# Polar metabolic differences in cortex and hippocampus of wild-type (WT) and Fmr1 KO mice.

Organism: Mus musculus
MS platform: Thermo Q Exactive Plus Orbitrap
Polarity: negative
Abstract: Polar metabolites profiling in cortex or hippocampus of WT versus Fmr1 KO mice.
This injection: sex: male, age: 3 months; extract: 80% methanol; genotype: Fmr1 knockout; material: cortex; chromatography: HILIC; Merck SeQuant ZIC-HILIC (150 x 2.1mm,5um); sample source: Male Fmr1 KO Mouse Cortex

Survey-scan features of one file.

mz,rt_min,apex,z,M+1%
299.088,8.20,7.4e4,-,-
341.150,8.20,7.0e4,-,-
924.242,8.20,6.6e4,-,-
171.066,8.20,5.7e4,-,-
91.039,8.20,4.6e4,-,-
78.965,8.20,3.4e4,-,-
131.070,8.20,3.1e4,-,-
346.073,8.21,2.9e5,-,-
284.089,8.21,1.5e5,-,-
502.011,8.21,5.1e4,-,-
88.042,8.23,3.1e5,-,-
499.108,8.23,2.7e5,1,16
89.036,8.23,2.1e5,-,-
88.012,8.23,1.1e5,-,-
209.989,8.23,1.1e5,-,-
88.048,8.23,8.9e4,-,-
654.340,8.23,7.9e4,-,-
523.271,8.23,6.9e4,-,-
170.041,8.23,6.4e4,-,-
113.047,8.23,6.1e4,-,-
120.055,8.23,5.1e4,-,-
358.415,8.23,4.8e4,-,-
177.033,8.23,4.6e4,-,-
201.113,8.23,3.9e4,-,-
299.079,8.23,3.4e4,-,-
223.028,8.23,3.4e4,-,-
231.098,8.23,3.1e5,-,-
402.165,8.23,1.6e5,-,-
392.202,8.23,1.2e5,-,-
304.079,8.23,7.5e4,-,-
478.128,8.23,5.3e4,-,-
414.170,8.23,3.9e4,-,-
435.173,8.23,3.8e4,-,-
124.987,8.25,2.1e5,-,-
131.058,8.25,1.9e5,-,-
378.105,8.25,1.1e5,-,-
83.024,8.25,1.0e5,-,-
215.114,8.25,8.6e4,-,-
86.023,8.25,7.7e4,-,-
91.029,8.25,7.6e4,-,-
346.124,8.25,7.0e4,-,-
362.102,8.25,6.8e4,-,-
186.019,8.25,6.1e4,-,-
145.042,8.25,6.0e4,-,-
186.114,8.25,4.7e4,-,-
141.091,8.25,4.7e4,-,-
142.050,8.25,3.9e4,-,-
233.191,8.25,3.3e4,-,-
346.097,8.26,7.9e4,-,-
515.082,8.26,3.6e4,-,-
241.181,8.26,3.1e4,-,-
146.058,8.28,3.0e5,-,-
130.066,8.28,1.1e5,-,-
130.056,8.28,1.0e5,-,-
316.115,8.28,3.4e4,-,-
172.957,8.28,3.3e4,-,-
346.265,8.28,6.9e4,-,-
403.168,8.28,2.9e4,-,-
257.078,8.30,2.7e5,1,16
98.023,8.30,1.5e5,-,-
145.050,8.30,1.5e5,-,-
275.089,8.30,9.9e4,-,-
276.131,8.30,8.3e4,-,-
111.019,8.30,6.7e4,-,-
145.080,8.30,6.6e4,-,-
345.994,8.30,6.2e4,-,-
108.019,8.30,6.0e4,-,-
314.088,8.30,4.6e4,-,-
407.201,8.30,4.6e4,-,-
227.002,8.30,4.2e4,-,-
336.106,8.30,5.1e4,-,-
429.171,8.30,3.3e4,-,-
143.107,8.32,2.9e5,-,-
337.090,8.32,2.5e5,1,14
145.068,8.32,1.6e5,-,-
84.044,8.32,1.6e5,-,-
139.983,8.32,9.9e4,-,-
145.004,8.32,8.8e4,-,-
128.047,8.32,7.0e4,-,-
110.035,8.32,6.6e4,-,-
90.970,8.32,6.5e4,-,-
259.057,8.32,6.3e4,-,-
514.107,8.32,6.2e4,-,-
213.078,8.32,6.0e4,-,-
249.055,8.32,5.6e4,-,-
73.568,8.32,5.2e4,-,-
299.100,8.32,5.2e4,-,-
125.096,8.32,4.8e4,-,-
231.068,8.32,4.1e4,-,-
295.228,8.32,3.2e4,-,-
385.147,8.32,3.1e4,-,-
345.851,8.33,5.1e4,-,-
88.042,8.35,1.6e5,-,-
277.059,8.35,1.5e5,-,-
129.054,8.35,1.1e5,-,-
294.029,8.35,1.1e5,-,-
82.028,8.35,1.1e5,-,-
123.992,8.35,7.1e4,-,-
154.086,8.35,5.5e4,-,-
162.957,8.35,4.9e4,-,-
307.067,8.35,4.5e4,-,-
285.073,8.35,4.5e4,-,-
312.937,8.35,4.3e4,-,-
299.025,8.35,4.3e4,-,-
433.113,8.35,4.0e4,-,-
493.053,8.35,1.4e5,1,10
313.113,8.35,1.4e5,1,16
364.092,8.35,7.6e4,-,-
243.062,8.35,7.1e4,-,-
507.150,8.35,4.4e4,-,-
247.039,8.37,2.6e5,-,-
125.034,8.37,2.6e5,-,-
111.008,8.37,1.9e5,-,-
124.019,8.37,1.6e5,-,-
123.995,8.37,1.4e5,-,-
165.018,8.37,1.1e5,-,-
156.066,8.37,1.1e5,-,-
183.040,8.37,1.0e5,-,-
427.114,8.37,9.8e4,-,-
381.110,8.37,9.7e4,-,-
653.140,8.37,9.3e4,-,-
99.055,8.37,8.6e4,-,-
281.045,8.37,8.5e4,-,-
187.108,8.37,7.9e4,-,-
302.055,8.37,6.1e4,-,-
321.083,8.37,5.5e4,-,-
229.028,8.37,3.7e4,-,-
250.145,8.37,3.2e4,-,-
372.053,8.37,8.2e4,-,-
511.161,8.37,5.8e4,-,-
636.176,8.37,5.5e4,-,-
380.092,8.37,3.9e4,-,-
316.034,8.39,2.2e5,-,-
253.002,8.39,2.1e5,-,-
298.024,8.39,1.0e5,-,-
490.150,8.39,8.5e4,1,28
97.039,8.39,5.2e4,-,-
254.034,8.39,3.9e4,-,-
236.105,8.39,3.8e4,-,-
78.966,8.39,3.8e4,-,-
285.022,8.39,3.6e4,-,-
220.178,8.39,3.4e4,-,-
308.032,8.39,3.1e4,-,-
308.024,8.39,3.1e4,-,-
292.059,8.40,2.6e5,1,9
522.088,8.40,2.5e5,1,32
654.143,8.40,2.9e4,-,-
365.135,8.42,2.5e5,-,-
123.991,8.42,2.1e5,-,-
189.003,8.42,1.4e5,-,-
145.050,8.42,1.2e5,-,-
234.991,8.42,1.1e5,-,-
596.085,8.42,9.2e4,1,25
374.053,8.42,6.5e4,-,-
632.117,8.42,3.4e4,-,-
356.976,8.42,3.1e4,-,-
417.061,8.42,3.0e4,-,-
124.015,8.44,2.7e5,-,-
99.044,8.44,1.7e5,-,-
505.106,8.44,1.5e5,-,-
182.045,8.44,1.2e5,-,-
96.968,8.44,1.2e5,-,-
108.011,8.44,1.1e5,-,-
270.077,8.44,1.0e5,-,-
721.102,8.44,8.6e4,-,-
249.029,8.44,7.9e4,-,-
665.070,8.44,6.6e4,-,-
423.095,8.44,6.5e4,-,-
171.066,8.44,5.4e4,-,-
470.061,8.44,4.5e4,-,-
371.083,8.44,4.5e4,-,-
270.252,8.44,3.5e4,-,-
78.958,8.46,2.6e5,-,-
630.121,8.46,1.9e5,1,18
196.028,8.46,1.4e5,-,-
113.034,8.46,1.3e5,-,-
145.070,8.46,1.1e5,-,-
115.039,8.46,6.9e4,-,-
357.027,8.46,5.8e4,-,-
366.139,8.46,5.6e4,-,-
373.057,8.46,4.1e4,-,-
283.191,8.46,3.7e4,-,-
223.028,8.46,3.4e4,-,-
378.073,8.47,1.2e5,-,-
751.078,8.49,1.4e5,-,-
390.048,8.49,8.6e4,-,-
111.019,8.49,7.2e4,-,-
367.052,8.49,6.9e4,-,-
380.073,8.49,6.0e4,-,-
353.062,8.49,5.2e4,-,-
419.009,8.49,4.8e4,-,-
385.063,8.49,4.2e4,-,-
328.128,8.49,3.8e4,-,-
627.065,8.49,4.7e4,-,-
273.042,8.49,3.5e4,-,-
272.008,8.49,3.0e4,-,-
175.013,8.51,3.0e5,-,-
174.949,8.51,2.8e5,-,-
80.964,8.51,2.5e5,-,-
302.036,8.51,2.5e5,-,-
